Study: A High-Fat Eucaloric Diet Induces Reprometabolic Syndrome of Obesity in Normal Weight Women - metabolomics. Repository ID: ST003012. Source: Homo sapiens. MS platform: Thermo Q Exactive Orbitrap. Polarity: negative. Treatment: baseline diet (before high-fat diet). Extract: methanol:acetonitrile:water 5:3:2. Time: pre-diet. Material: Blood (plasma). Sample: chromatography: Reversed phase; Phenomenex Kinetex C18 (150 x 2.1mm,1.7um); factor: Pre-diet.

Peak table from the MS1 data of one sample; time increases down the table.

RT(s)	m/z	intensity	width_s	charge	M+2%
36	260.999	1.9e5	2	-	-
36	194.905	1.9e5	2	-	-
36	383.967	1.5e5	4	-	-
36	159.893	1.1e5	54	-	-
36	244.998	8.4e4	2	-	-
36	151.984	4.8e4	2	-	-
36	154.946	4.6e4	1	-	-
36	173.957	3.6e4	1	-	-
36	173.998	3.6e4	2	-	-
37	172.957	3.5e5	2	-	-
37	346.011	2.9e5	9	-	-
37	283.994	2.4e5	9	-	-
37	95.979	1.5e5	2	-	-
37	150.022	8.8e4	2	-	-
37	526.014	8.6e4	1	-	-
37	164.895	6.6e4	54	-	-
37	302.993	3.2e4	3	-	-
37	195.905	3.0e4	1	-	-
37	573.994	2.4e4	2	-	-
37	121.028	4.6e5	2	-	-
37	253.032	7.8e4	2	-	-
37	161.893	7.0e4	51	-	-
37	230.992	5.7e4	2	-	-
38	203.020	2.4e5	2	-	-
38	243.039	1.5e5	2	-	-
38	411.004	9.9e4	2	-	-
38	205.017	7.9e4	2	-	-
38	274.141	7.1e4	3	-	-
38	391.032	5.6e4	2	-	-
38	85.028	2.7e5	1	-	-
38	292.059	8.3e4	1	-	-
38	79.956	6.5e4	2	-	-
38	272.087	3.5e4	1	-	-
38	115.050	4.8e5	3	-	-
38	304.071	4.2e5	2	-	-
38	313.113	4.1e5	1	-	-
38	117.018	4.0e5	2	-	-
38	323.110	4.0e5	2	-	-
38	213.017	3.4e5	2	-	-
38	223.046	3.2e5	2	-	-
38	125.023	3.2e5	2	-	-
38	95.012	3.1e5	2	-	-
38	120.011	2.9e5	3	-	-
38	167.043	2.8e5	3	-	-
38	146.058	2.7e5	2	-	-
38	141.018	1.9e5	2	-	-
38	99.007	1.8e5	2	-	-
38	241.999	1.8e5	4	-	-
38	83.012	1.8e5	2	-	-
38	247.023	1.6e5	2	-	-
38	299.098	1.6e5	2	-	-
38	300.076	1.5e5	1	-	-
38	159.077	1.3e5	2	-	-
38	296.099	1.1e5	2	-	-
38	213.049	1.1e5	2	-	-
38	226.057	1.1e5	2	-	-
38	271.067	1.1e5	2	-	-
38	97.028	1.0e5	2	-	-
38	355.137	9.9e4	2	-	-
38	347.108	9.5e4	2	-	-
38	254.044	9.0e4	1	-	-
38	461.086	8.5e4	2	-	-
38	147.029	8.3e4	2	-	-
38	279.982	7.4e4	2	-	-
38	265.021	7.2e4	2	-	-
38	275.018	6.7e4	2	-	-
38	405.048	6.3e4	4	-	-
38	144.029	5.8e4	3	-	-
38	430.064	5.7e4	2	-	-
38	85.064	5.2e4	1	-	-
38	214.048	5.2e4	2	-	-
38	282.083	5.1e4	2	-	-
38	186.038	4.6e4	3	-	-
38	126.018	4.6e4	3	-	-
38	418.043	4.5e4	2	-	-
38	253.057	3.8e4	2	-	-
38	375.037	3.6e4	3	-	-
38	84.021	2.8e4	3	-	-
38	147.040	2.4e4	2	-	-
39	269.088	4.7e5	2	-	-
39	159.029	4.5e5	2	-	-
39	175.024	4.1e5	2	-	-
39	130.050	3.5e5	2	-	-
39	193.035	2.4e5	2	-	-
39	237.061	2.1e5	2	-	-
39	357.104	1.7e5	2	-	-
39	316.117	1.1e5	2	-	-
39	344.075	1.0e5	2	-	-
39	222.062	9.8e4	2	-	-
39	424.032	9.3e4	1	-	-
39	381.102	9.1e4	2	-	-
39	434.107	8.4e4	1	-	-
39	218.067	7.8e4	2	-	-
39	261.979	6.6e4	2	-	-
39	200.053	6.4e4	2	-	-
39	99.044	6.1e4	5	-	-
39	321.081	5.8e4	3	-	-
39	353.061	5.8e4	1	-	-
39	249.021	4.8e4	2	-	-
39	302.101	4.8e4	1	-	-
39	296.992	4.6e4	2	-	-
39	116.024	3.7e4	7	-	-
39	212.053	2.5e4	2	-	-
39	178.050	1.9e5	1	-	-
39	282.120	1.4e5	2	-	-
39	132.065	8.6e4	2	-	-
39	217.048	8.0e4	2	-	-
39	307.115	7.1e4	2	-	-
39	107.034	6.7e4	2	-	-
39	261.060	6.6e4	3	-	-
39	157.036	5.9e4	1	-	-
39	488.035	5.7e4	5	-	-
39	182.074	4.6e4	1	-	-
39	180.033	4.1e4	2	-	-
39	109.003	3.4e4	4	-	-
39	284.980	2.4e4	2	-	-
39	306.167	2.0e5	2	-	-
39	340.162	2.0e5	1	-	-
39	151.060	1.5e5	2	-	-
39	188.986	1.3e5	2	-	-
39	366.109	1.1e5	1	-	-
39	176.092	1.0e5	1	-	-
39	417.060	7.6e4	2	-	-
39	181.000	2.2e4	2	-	-
40	206.103	3.6e5	2	-	-
40	196.074	1.2e5	2	-	-
40	142.050	1.1e5	2	-	-
40	151.039	9.4e4	3	-	-
40	401.053	5.4e4	1	-	-
40	151.025	2.0e5	2	-	-
40	222.098	1.0e5	2	-	-
40	199.037	1.0e5	1	-	-
40	143.070	1.7e5	2	-	-
40	137.023	1.3e5	1	-	-
40	245.078	1.1e5	1	-	-
40	134.027	1.1e5	1	-	-
40	117.067	9.6e4	1	-	-
40	140.009	6.5e4	1	-	-
40	280.140	4.8e4	1	-	-
40	155.070	4.7e4	3	-	-
40	144.065	4.2e4	2	-	-
40	164.038	3.9e4	4	-	-
40	153.030	3.3e4	4	-	-
41	279.039	1.8e5	1	-	-
41	328.108	1.7e5	1	-	-
41	157.086	1.7e5	2	-	-
41	171.102	1.6e5	2	-	-
41	159.102	1.4e5	1	-	-
41	202.048	1.4e5	2	-	-
41	467.064	9.1e4	1	-	-
41	334.126	8.3e4	2	-	-
41	403.069	8.3e4	1	-	-
41	267.109	7.8e4	1	-	-
41	198.075	7.5e4	2	-	-
41	145.086	7.0e4	1	-	-
41	184.058	6.4e4	1	-	-
41	184.097	6.4e4	1	-	-
41	160.061	6.3e4	8	-	-
41	149.060	3.5e4	2	-	-
41	93.000	3.4e4	3	-	-
41	255.233	3.2e4	7	-	-
41	141.091	2.9e4	4	-	-
41	96.055	2.2e4	7	-	-
41	183.027	2.2e4	3	-	-
41	115.075	4.4e5	4	1	-
41	130.943	3.4e5	4	-	-
41	100.932	3.0e5	3	-	-
41	201.038	9.0e4	5	-	-
41	313.053	7.7e4	4	-	-
41	171.048	5.7e4	3	-	-
41	205.052	4.9e4	3	-	-
41	131.943	4.7e4	3	-	-
41	144.915	3.6e4	5	-	-
41	347.014	3.6e4	7	-	-
41	101.932	3.5e4	3	-	-
41	383.957	3.0e4	3	-	-
41	126.055	2.7e4	5	-	-
41	245.028	1.8e4	3	-	-
41	153.016	1.2e5	5	-	-
41	283.030	6.3e4	3	-	-
41	441.059	5.1e4	3	-	-
41	128.971	3.7e4	1	-	-
41	237.015	3.5e4	5	-	-
41	141.003	2.8e4	3	-	-
41	342.998	2.3e4	7	-	-
41	92.032	1.9e4	4	-	-
42	143.915	2.6e5	5	-	-
42	304.000	2.3e5	8	1	-
42	329.031	2.0e5	5	-	-
42	321.966	1.9e5	3	-	-
42	162.893	1.7e5	56	-	-
42	150.889	1.4e5	7	-	-
42	285.003	1.2e5	10	1	-
42	331.995	1.2e5	8	-	-
42	96.976	1.2e5	3	-	-
42	116.971	9.3e4	3	-	-
42	92.927	7.5e4	3	-	-
42	158.892	6.9e4	54	-	-
42	121.030	6.7e4	3	-	-
42	98.965	6.3e4	6	-	-
42	323.963	5.7e4	4	-	-
42	105.044	5.6e4	8	-	-
42	171.946	5.6e4	4	-	-
42	161.099	5.3e4	3	-	-
42	287.994	4.5e4	8	-	-
42	142.995	4.5e4	6	-	-
42	154.927	4.4e4	5	-	-
42	196.894	4.3e4	17	-	-
42	99.055	4.1e4	6	-	-
42	318.016	3.8e4	8	-	-
42	125.071	3.7e4	4	-	-
42	155.058	3.3e4	5	-	-
42	178.972	3.2e4	5	-	-
42	92.973	3.1e4	4	-	-
42	162.066	3.0e4	3	-	-
42	118.950	2.8e4	6	-	-
42	260.999	2.6e4	3	-	-
42	133.040	2.6e4	6	-	-
42	630.992	2.5e4	5	-	-
42	132.945	2.5e4	5	-	-
42	176.993	2.4e4	2	-	-
42	127.075	2.4e4	9	-	-
42	294.994	2.3e4	3	-	-
42	382.955	2.2e4	2	-	-
42	111.044	2.1e4	5	-	-
42	108.995	4.2e5	5	-	-
42	381.978	2.4e5	10	1	-
42	85.039	2.1e5	10	-	-
42	115.919	1.9e5	15	1	-
42	160.935	1.2e5	4	-	-
42	132.899	9.9e4	28	-	-
42	403.926	8.7e4	7	-	-
42	120.055	7.2e4	6	-	-
42	118.898	5.4e4	6	-	-
42	129.066	4.4e4	7	-	-
42	417.085	3.4e4	3	-	-
42	573.994	3.3e4	3	-	-
42	153.066	3.3e4	5	-	-
42	152.886	3.3e4	12	-	-
42	187.009	3.0e4	9	-	-
42	118.968	2.9e4	4	-	-
42	159.938	2.8e4	3	-	-
42	174.076	2.7e4	6	-	-
42	122.024	2.6e4	13	-	-
42	138.986	2.6e4	5	-	-
42	109.994	2.1e4	4	-	-
42	138.970	1.8e4	3	-	-
42	100.998	1.1e5	1	-	-
42	116.920	3.2e4	5	-	-
43	176.043	1.4e5	8	-	-
43	197.054	6.2e4	10	-	-
43	325.982	5.4e4	5	-	-
43	198.954	3.2e4	6	-	-
43	118.941	3.1e4	44	-	-
43	383.987	2.9e4	7	-	-
43	330.034	2.2e4	5	-	-
43	144.974	2.0e4	5	-	-
43	214.018	2.0e4	4	-	-
44	96.976	1.0e5	2	-	-
44	148.988	6.1e4	5	-	-
44	443.920	2.0e4	5	-	-
44	316.890	3.1e4	6	-	-
44	186.973	3.8e4	6	-	-
44	222.976	2.0e4	22	-	-
44	134.959	1.9e4	6	-	-
45	132.922	2.3e5	22	-	-
45	74.960	5.7e4	13	-	-
45	403.960	3.5e4	5	-	-
45	461.965	2.4e4	17	-	-
45	404.968	2.1e4	4	-	-
46	195.905	2.0e5	41	-	-
46	192.911	7.0e4	41	-	-
46	168.910	2.5e4	42	-	-
47	200.858	2.7e4	15	-	-
47	210.901	1.8e4	23	-	-
49	226.075	5.4e4	7	-	-
49	130.091	2.4e4	8	-	-
49	142.061	1.8e4	32	-	-
49	174.886	3.9e4	27	-	-
49	170.079	3.0e4	6	-	-
49	133.922	2.9e4	13	-	-
49	214.939	2.0e4	26	-	-
50	168.077	6.6e4	14	-	-
50	130.956	4.1e4	34	-	-
51	196.905	2.1e4	36	-	-
52	174.946	1.2e5	27	-	-
52	294.831	8.0e4	18	-	-
52	138.889	2.0e4	27	-	-
53	216.854	2.1e5	26	-	-
53	212.002	1.4e5	8	-	-
53	159.040	2.5e4	42	-	-
53	217.854	5.2e4	26	-	-
53	141.985	3.7e4	40	-	-
53	196.885	3.3e4	40	-	-
53	295.831	2.8e4	18	-	-
53	161.011	2.3e4	27	-	-
55	116.931	5.5e4	26	-	-
55	156.004	4.1e4	50	-	-
55	174.055	4.0e4	7	-	-
57	214.859	2.3e4	25	-	-
57	116.923	6.1e4	10	-	-
59	118.926	2.8e5	17	-	-
59	210.921	2.6e4	27	-	-
59	113.071	2.5e4	18	-	-
59	236.870	2.3e4	30	-	-
59	239.871	2.1e4	41	-	-
59	123.030	2.0e4	37	-	-
59	158.938	7.5e4	40	-	-
60	114.933	4.7e5	46	-	-
60	118.931	8.1e4	45	-	-
60	256.846	3.4e4	37	-	-
60	161.913	2.3e4	35	-	-
61	116.932	6.8e4	43	-	-
61	238.870	3.5e4	46	-	-
61	149.035	2.3e4	26	-	-
61	168.989	1.8e4	6	-	-
61	160.051	2.3e4	42	-	-
61	171.040	2.1e4	42	-	-
63	234.976	7.8e4	46	-	-
63	146.035	3.3e4	30	-	-
63	230.916	2.2e4	27	-	-
64	106.040	4.6e5	42	1	-
64	122.035	2.3e5	6	1	-
64	196.902	3.8e4	42	-	-
64	80.024	2.4e4	26	-	-
64	197.903	2.4e4	36	-	-
64	142.025	2.3e4	36	-	-
64	194.057	2.0e4	37	-	-
64	131.035	1.9e4	4	-	-
64	177.967	2.8e4	44	-	-
64	191.057	2.1e4	40	-	-
64	94.040	1.9e4	26	-	-
65	93.008	6.9e4	32	-	-
65	153.030	3.6e4	36	-	-
65	109.003	2.8e4	37	-	-
65	157.005	2.5e4	28	-	-
65	167.046	1.8e4	26	-	-
66	138.030	7.4e4	37	-	-
66	124.014	4.4e4	39	-	-
66	145.051	3.2e4	20	-	-
66	136.014	2.2e4	33	-	-
66	180.041	2.1e4	38	-	-
66	154.025	2.1e4	34	-	-
67	156.040	3.0e4	38	-	-
67	234.920	3.0e4	33	-	-
67	232.979	7.5e4	41	-	-
67	114.030	3.2e4	37	-	-
67	260.060	2.8e4	12	-	-
69	131.035	1.9e4	2	-	-
69	243.909	3.9e4	35	-	-
70	257.925	4.6e4	38	-	-
70	96.983	3.6e4	44	-	-
70	147.044	2.6e4	13	-	-
70	118.013	2.3e4	34	-	-
70	115.050	4.5e5	34	-	-
70	85.003	3.6e5	40	-	-
70	76.969	2.6e5	45	-	-
70	107.024	2.4e5	41	-	-
70	95.979	2.4e5	45	-	-
70	122.035	2.4e5	7	-	-
70	174.954	1.5e5	41	-	-
70	96.008	1.3e5	39	-	-
70	100.003	1.0e5	38	-	-
70	88.003	9.1e4	40	-	-
70	90.018	8.5e4	35	-	-
70	115.014	6.0e4	40	-	-
70	112.003	5.4e4	35	-	-
70	127.014	5.1e4	38	-	-
70	117.029	4.3e4	35	-	-
70	96.019	3.7e4	43	-	-
70	104.024	3.5e4	38	-	-
70	232.059	3.2e4	13	-	-
70	144.922	3.1e4	38	-	-
70	122.974	2.8e4	32	-	-
70	69.016	2.8e4	46	-	-
70	204.064	2.8e4	12	-	-
70	139.014	2.6e4	39	-	-
70	142.982	2.3e4	42	-	-
70	211.919	2.1e4	40	-	-
70	93.027	1.9e4	41	-	-
70	156.000	9.1e4	47	-	-
70	240.871	5.3e4	45	-	-
70	116.932	5.2e4	3	-	-
70	94.003	3.1e4	25	-	-
70	66.008	2.8e4	45	-	-
70	155.946	2.8e4	36	-	-
70	130.013	2.3e4	38	-	-
70	131.035	1.9e4	3	-	-
71	174.961	3.1e4	41	-	-
71	208.934	2.2e4	24	-	-
71	80.000	1.9e4	26	-	-
74	122.035	2.1e5	10	-	-
74	220.960	4.1e4	39	-	-
74	221.958	3.9e4	45	-	-
74	237.871	3.8e4	41	-	-
74	90.008	3.0e4	40	-	-
74	236.971	2.8e4	45	-	-
74	106.013	2.5e4	22	-	-
74	160.938	2.2e4	43	-	-
74	344.998	1.9e4	6	-	-
